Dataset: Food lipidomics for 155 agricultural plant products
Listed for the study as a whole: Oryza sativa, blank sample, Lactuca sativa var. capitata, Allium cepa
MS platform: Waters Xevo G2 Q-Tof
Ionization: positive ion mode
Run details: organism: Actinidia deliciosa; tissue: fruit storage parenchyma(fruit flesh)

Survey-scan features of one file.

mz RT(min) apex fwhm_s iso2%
196.998 1.50 3.0e2 2 -
318.300 1.50 9.0e2 4 -
190.959 1.51 6.9e2 5 -
227.208 1.51 2.5e2 3 -
144.985 1.51 2.3e2 4 -
111.092 1.51 3.7e2 3 -
242.987 1.51 3.2e2 2 -
147.930 1.52 8.7e2 6 -
147.030 1.52 3.2e2 9 -
149.932 1.53 8.0e2 6 -
169.136 1.53 3.6e2 2 -
153.089 1.54 3.9e2 2 -
164.045 1.54 3.6e2 1 -
182.983 1.54 2.8e2 3 -
171.145 1.54 5.6e2 2 -
144.981 1.54 2.3e2 4 -
300.162 1.55 5.0e2 1 -
318.307 1.55 4.1e2 1 -
113.071 1.55 3.1e2 2 -
207.162 1.56 3.0e2 1 -
437.976 1.56 2.2e2 2 -
164.042 1.56 6.9e2 2 -
129.019 1.57 4.6e2 2 -
197.002 1.57 3.1e2 4 -
203.070 1.58 5.5e2 2 -
171.146 1.58 5.7e2 2 -
203.073 1.58 5.0e2 3 -
409.020 1.58 3.6e2 2 -
188.961 1.58 3.6e2 2 -
301.209 1.59 2.6e2 2 -
182.982 1.59 2.3e2 2 -
219.175 1.60 2.5e2 1 -
438.988 1.60 2.4e2 2 -
164.039 1.61 6.3e2 2 -
128.105 1.61 4.5e2 2 -
196.998 1.62 3.6e2 2 -
169.136 1.62 3.2e2 4 -
147.026 1.62 3.7e2 2 -
181.087 1.62 3.6e2 3 -
149.022 1.63 3.7e2 3 -
